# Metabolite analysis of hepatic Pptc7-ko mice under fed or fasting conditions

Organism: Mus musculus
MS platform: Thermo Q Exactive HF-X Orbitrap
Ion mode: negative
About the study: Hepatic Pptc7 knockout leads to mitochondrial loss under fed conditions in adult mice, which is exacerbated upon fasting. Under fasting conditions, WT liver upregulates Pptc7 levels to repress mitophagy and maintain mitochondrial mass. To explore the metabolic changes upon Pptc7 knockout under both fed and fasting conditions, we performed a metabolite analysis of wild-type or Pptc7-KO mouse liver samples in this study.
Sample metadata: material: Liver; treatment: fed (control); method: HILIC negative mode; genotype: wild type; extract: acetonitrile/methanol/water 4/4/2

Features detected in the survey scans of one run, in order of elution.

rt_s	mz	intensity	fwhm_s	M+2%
29	307.1219	2.3e6	2	-
29	293.1063	2.1e6	2	-
29	251.0957	2.0e6	2	-
29	493.2599	1.8e6	3	-
29	291.1601	1.7e6	2	-
29	349.9649	1.6e6	2	-
29	671.4142	1.5e6	2	-
29	305.2154	1.3e6	2	-
29	462.2524	1.2e6	5	-
29	323.1527	8.3e5	5	-
29	398.2088	7.1e5	2	-
29	247.1700	4.7e6	3	-
29	349.9830	4.7e6	2	-
29	466.2475	3.2e6	2	-
29	497.2952	3.0e6	2	-
29	181.0532	2.9e6	3	-
29	289.1780	2.6e6	2	-
29	314.0524	2.4e6	3	-
29	245.9733	2.4e6	3	-
29	160.0252	2.2e6	2	-
29	237.0797	2.1e6	3	-
29	567.3006	2.1e6	2	-
29	404.0692	1.9e6	3	-
29	339.9778	1.9e6	2	-
29	279.0905	1.7e6	3	-
29	241.0561	1.7e6	3	-
29	319.9756	1.5e6	3	-
29	489.2772	1.4e6	3	-
29	365.9598	1.3e6	3	-
29	182.0087	1.2e6	2	-
29	299.0260	1.2e6	4	-
29	225.0246	1.1e6	3	-
29	337.1669	9.7e5	2	-
30	275.1684	4.6e6	3	-
30	378.0140	4.3e6	2	-
30	469.2468	3.3e6	2	-
30	204.0879	3.2e6	3	-
30	166.9775	2.7e6	3	-
30	290.2880	2.5e6	2	-
30	277.1828	2.3e6	4	-
30	511.2728	1.2e6	6	-
30	235.0643	1.1e6	3	-
30	307.0856	9.9e5	4	-
30	290.2771	4.1e6	3	-
30	397.2050	3.9e6	4	-
30	351.1844	3.8e6	4	-
30	308.1534	3.6e6	4	-
30	509.1491	2.7e6	4	-
30	388.0925	2.6e6	3	-
30	187.0063	2.3e6	3	-
30	336.1479	2.3e6	3	-
30	265.0750	2.1e6	3	-
30	153.0184	1.8e6	4	-
30	249.0798	1.3e6	3	-
30	293.0697	8.6e5	4	-
31	247.0101	4.2e6	4	-
31	195.1384	3.9e6	2	-
31	229.0172	3.9e6	3	-
31	430.2628	3.8e6	2	-
31	374.9389	3.2e6	4	-
31	303.9987	2.3e6	3	-
31	414.2318	1.8e6	2	-
31	341.1787	1.4e6	2	-
31	265.0387	1.3e6	4	-
31	135.9887	4.8e6	3	-
31	363.2517	4.2e6	2	-
31	346.1690	3.8e6	2	-
31	104.0166	3.2e6	4	-
31	167.0374	2.8e6	4	-
31	379.2517	2.7e6	3	-
31	317.2115	2.0e6	2	-
31	525.1433	1.8e6	6	-
31	223.0641	1.6e6	5	-
31	79.9562	1.5e6	6	-
32	630.4851	4.3e6	2	-
32	328.1581	3.5e6	2	-
32	251.0592	3.3e6	3	-
32	325.2743	3.0e6	2	-
32	237.0436	2.7e6	4	-
32	385.1322	2.6e6	2	-
32	332.1898	2.4e6	2	-
32	216.9665	2.3e6	3	-
32	222.0926	2.0e6	3	-
32	513.2885	1.7e6	4	-
32	181.0168	1.2e6	4	-
32	274.2743	4.6e6	3	-
32	352.1791	4.4e6	3	-
32	241.2170	4.1e6	2	-
32	352.1586	3.9e6	2	-
32	274.2840	3.4e6	3	-
32	394.1690	2.8e6	2	-
32	277.9763	2.3e6	3	-
32	345.2429	2.1e6	2	-
32	321.2432	1.7e6	3	-
32	416.2837	1.4e6	3	-
33	405.2293	2.9e6	4	-
33	295.2276	2.8e6	3	-
33	269.2120	2.8e6	4	-
33	363.0178	2.7e6	2	-
33	123.9011	2.2e6	14	-
33	409.1173	4.7e6	2	-
33	627.4984	4.6e6	3	-
33	115.0753	4.2e6	3	-
33	112.6270	3.4e6	2	-
33	215.0378	3.2e6	3	-
33	152.9772	3.2e6	2	-
33	299.2587	3.1e6	2	-
33	113.2805	2.9e6	3	-
33	100.9450	2.8e6	3	-
33	159.0654	2.7e6	3	-
33	88.0394	1.6e6	4	-
34	213.9632	4.4e6	3	-
34	492.2787	4.2e6	3	-
34	320.6710	2.8e6	2	-
34	121.0287	2.2e6	2	-
34	337.0387	2.1e6	5	-
34	490.2287	3.9e6	2	-
34	529.2835	3.8e6	3	-
34	112.6900	3.2e6	4	-
34	277.1441	1.6e6	2	-
34	155.0704	1.0e6	2	-
35	271.2277	3.4e6	3	-
35	471.2595	3.3e6	2	-
35	473.3272	3.2e6	2	-
35	171.1019	2.8e6	2	-
35	226.1444	2.6e6	2	-
35	371.2435	1.9e6	2	-
35	252.1095	1.7e6	2	-
36	619.2889	3.4e6	2	-
36	599.3200	1.5e6	2	-
36	434.2656	1.7e6	3	-
36	217.0025	1.7e6	4	-
36	201.0249	1.3e6	4	-
36	427.1218	9.6e5	3	-
36	235.9733	9.6e5	5	-
36	313.1293	6.5e5	6	-
36	568.2676	5.8e5	3	-
36	283.1186	5.5e5	7	-
37	101.0011	1.5e6	10	-
37	73.0284	1.4e6	14	-
37	166.9930	9.0e5	3	-
37	102.0186	6.7e5	17	-
37	201.9177	6.7e5	4	-
37	134.0462	2.9e6	3	-
37	146.9074	1.0e6	4	-
37	127.0003	1.0e6	4	-
38	223.0195	4.2e6	4	-
38	488.2377	4.0e6	5	-
38	124.0006	3.5e6	5	-
38	305.0228	1.7e6	5	-
38	286.9505	8.5e5	5	-
38	116.9715	7.5e5	5	-
38	358.9461	6.4e5	5	-
38	387.0260	5.8e5	5	-
38	418.9130	5.4e5	6	-
39	169.0166	3.4e6	6	-
39	186.9729	1.1e6	5	-
39	109.0285	8.8e5	4	-
39	832.5117	8.5e5	4	-
39	210.9312	5.6e5	5	-
39	790.5389	4.1e6	5	24
39	714.5083	3.7e6	5	16
39	810.5296	2.7e6	4	25
39	181.0134	2.5e6	3	-
39	806.4980	2.4e6	4	-
39	333.1108	2.3e6	4	33
39	736.4923	2.1e6	5	-
39	844.5111	1.8e6	4	-
39	747.5185	1.8e6	4	-
39	760.4922	1.7e6	5	-
39	742.5388	1.6e6	6	-
39	883.5336	1.5e6	5	-
39	360.1298	1.4e6	4	-
39	208.9341	1.4e6	14	-
39	782.4979	1.2e6	4	-
39	856.5106	1.1e6	4	-
39	351.2204	9.8e5	13	-
39	820.5125	8.6e5	4	-
39	236.1323	8.4e5	14	-
39	430.8350	7.6e5	3	-
39	313.9306	7.5e5	4	-
39	108.9952	7.0e5	7	-
39	131.9433	6.9e5	9	-
39	510.2529	6.6e5	5	-
39	723.4808	6.6e5	6	-
39	722.5138	6.0e5	6	-
39	712.4920	5.7e5	6	-
39	828.4799	5.3e5	3	-
39	796.5116	5.1e5	4	-
39	595.2895	4.9e5	8	-
40	619.2889	3.7e6	6	17
40	82.9531	3.5e6	4	-
40	857.5182	3.4e6	4	-
40	235.9533	2.3e6	9	-
40	246.9401	1.6e6	6	-
40	833.5178	1.4e6	4	-
40	437.2405	1.0e6	8	-
40	786.5062	9.5e5	4	-
40	861.5500	9.1e5	3	-
40	280.1223	8.5e5	4	-
40	848.5414	8.1e5	5	-
40	745.5030	6.3e5	6	-
40	396.8762	5.9e5	7	-
40	349.2020	5.5e5	3	-
40	131.0703	5.1e5	5	-
40	870.5266	5.1e5	4	-
40	358.9624	2.9e6	4	-
40	273.6896	1.3e6	5	-
40	274.2760	1.2e6	3	-
40	112.6899	1.2e6	5	-
40	113.2804	1.2e6	4	-
40	101.9328	7.0e5	9	-
40	213.9367	5.0e5	7	-
40	148.9693	5.0e5	10	-
41	116.9275	4.3e6	4	-
41	355.9877	1.7e6	3	-
41	432.2212	1.2e6	3	-
41	113.2784	9.4e5	4	-
41	167.0011	8.9e5	4	-
41	363.0179	6.4e5	4	-
41	473.2829	5.0e5	8	-
41	112.6919	9.6e5	4	-
41	112.4319	5.5e5	3	-
42	172.9399	3.1e6	5	-
42	112.6269	6.9e5	3	-
42	210.9621	6.7e5	8	-
42	174.9358	5.0e5	4	-
42	227.9823	2.0e6	6	-
42	115.9195	1.1e6	9	-
42	299.2589	9.5e5	5	-
42	157.1225	9.3e5	3	-
42	134.8936	9.3e5	6	-
42	485.2823	6.8e5	13	-
42	321.4115	6.3e5	3	-
42	374.2004	6.0e5	3	-
42	512.8386	6.0e5	17	-
42	724.4862	5.7e5	9	-
42	400.2161	5.1e5	4	-
43	333.0073	2.9e6	3	-
43	627.4994	2.1e6	3	-
43	271.2279	1.2e6	8	-
43	354.1743	5.4e5	5	-
44	105.9191	3.9e6	3	-
44	103.9199	1.5e6	3	-
44	343.0257	1.1e6	4	-
44	215.0378	1.0e6	4	-
44	406.0212	1.0e6	4	-
44	107.9192	7.3e5	3	-
44	483.3114	6.7e5	4	-
44	271.2066	5.8e5	2	-
44	228.0003	2.2e6	4	-
44	204.9807	2.1e6	3	-
44	202.0174	1.4e6	5	-
44	173.9859	1.3e6	5	-
44	320.6709	1.2e6	3	-
44	372.1850	1.2e6	3	-
44	318.0109	1.1e6	8	-
44	101.9218	6.1e5	3	-
44	102.9225	4.9e5	2	-
45	162.9020	8.9e5	4	-
45	202.0538	7.9e5	4	-
45	140.9854	7.3e5	17	-
45	736.5239	6.4e5	2	-
45	436.8572	5.4e5	14	-
45	239.1651	5.1e5	6	-
45	164.8992	5.0e5	5	-
45	353.0335	4.5e6	3	-
45	115.0754	3.8e6	6	-
45	252.0368	2.1e6	4	-
45	159.0654	2.1e6	5	-
45	273.9675	1.7e6	3	-
45	293.8908	1.6e6	17	-
45	223.0277	8.1e5	11	-
45	196.0102	7.4e5	3	-
45	409.1173	6.6e5	4	-
45	260.0234	5.0e5	3	-
46	160.9486	8.7e5	4	-
46	155.0705	8.5e5	9	-
46	192.9806	6.7e5	9	-
46	182.0452	2.6e6	5	-
46	365.9602	1.5e6	4	-
46	435.2023	1.3e6	4	-
46	294.8879	1.1e6	18	-
46	96.0081	8.2e5	5	-
46	333.2071	8.1e5	5	-
46	253.0503	7.1e5	4	-
46	485.3272	6.4e5	5	-
46	351.0908	5.3e5	3	-
46	516.2813	5.3e5	6	-
46	157.9443	5.1e5	3	-
47	499.3081	3.2e6	5	-
47	293.1758	2.6e6	3	-
47	257.9899	2.5e6	7	9
47	370.8685	1.9e6	18	-
47	494.2949	8.0e5	4	-
47	309.1707	7.8e5	5	-
47	236.1051	6.8e5	3	-
47	174.9540	1.7e6	55	-
47	127.0140	1.4e6	4	-
47	312.8985	1.3e6	17	-
47	239.0228	8.5e5	6	-
47	198.0038	8.3e5	3	-
47	210.0225	8.2e5	3	-
47	268.0142	7.7e5	4	-
47	196.0431	6.8e5	4	-
47	168.9805	6.5e5	4	-
47	221.1544	6.3e5	4	-
47	130.9563	5.9e5	14	-
48	232.9787	3.7e6	55	-
48	209.0124	8.8e5	7	-
48	188.0380	7.9e5	5	-
49	207.0117	2.0e6	4	-
49	492.2788	5.2e5	8	-
49	287.9944	4.9e5	13	-
49	248.9388	2.2e6	3	-
49	139.0061	9.3e5	7	-
49	476.2476	8.5e5	4	-
49	199.0065	5.7e5	5	-
49	487.3427	5.0e5	6	-
50	180.0329	1.3e6	7	-
50	203.9967	2.4e6	5	-
50	482.2945	8.3e5	5	-
50	328.0529	7.9e5	6	-
50	209.1542	6.4e5	12	-
50	253.1443	6.2e5	13	-
51	248.0054	2.0e6	3	-
51	137.0235	2.7e6	8	-
51	253.0174	2.4e6	3	-
52	142.9524	4.6e6	3	-
52	138.9397	3.7e6	3	-
52	164.0379	2.9e6	7	-
52	157.9001	2.2e6	3	-
52	193.9499	1.1e6	4	-
52	139.9778	8.8e5	4	-
53	152.9854	2.3e6	5	-
53	180.8782	2.3e6	6	-
53	345.1553	1.3e6	3	-
53	364.0859	1.2e6	3	-
53	269.1394	7.9e5	4	-
54	90.0009	2.0e6	4	-
54	186.0513	1.4e6	3	-
54	104.0166	7.8e5	9	-
54	83.0241	6.7e5	11	-
54	353.1604	6.2e5	2	-
54	349.9830	4.5e6	7	13
54	311.0608	2.3e6	3	-
54	314.0353	1.7e6	3	-
54	393.0648	1.7e6	6	-
54	171.0114	8.6e5	7	-
54	154.0249	6.8e5	3	-
55	188.0016	3.1e6	3	-
55	227.9825	1.7e6	9	-
55	341.1603	1.3e6	4	-
55	279.9952	9.7e5	3	-
55	95.0241	8.3e5	3	-
55	119.9460	6.4e5	46	-
55	232.9427	5.6e5	4	-
55	401.1819	6.4e5	3	-
56	231.9431	8.0e5	5	-
56	125.0346	7.3e5	4	-
56	134.8936	5.5e5	6	-
57	244.8969	3.4e6	4	-
57	333.1109	4.6e6	4	33
58	254.9608	3.4e6	49	-
58	340.1399	3.0e6	4	-
58	308.0115	2.7e6	3	-
58	339.0904	8.4e5	4	-
58	336.9635	8.0e5	9	-
58	276.9428	7.8e5	15	-
58	296.8006	6.1e5	3	-
58	148.9057	3.7e6	27	-
58	96.9591	1.6e6	9	-
58	396.9306	1.2e6	56	-
58	155.8733	1.1e6	20	-
58	126.9519	7.2e5	4	-
58	157.8712	6.1e5	19	-
58	257.1756	5.4e5	14	-
59	335.0230	3.9e6	5	-
59	213.0434	1.5e6	4	-
60	531.3000	8.6e5	24	-
60	405.2644	5.4e5	18	-
60	119.9751	2.1e6	5	-
60	473.3272	1.5e6	16	-
60	455.1382	5.4e5	8	-
61	217.0171	1.6e6	5	-
61	283.1185	1.2e6	5	-
61	471.3114	1.4e6	11	-
61	268.0309	1.2e6	12	-
61	280.1587	7.1e5	4	-
62	135.0442	3.7e6	14	-
62	243.1024	2.9e6	9	-
62	177.0397	2.7e6	4	-
62	205.0348	2.4e6	18	-
62	236.1323	1.5e6	4	-
62	137.0347	1.1e6	6	-
62	228.1601	1.1e6	8	-
62	194.9961	9.9e5	5	-
62	352.2157	9.3e5	4	-
62	103.0391	5.9e5	58	-
62	87.0077	1.7e6	13	-
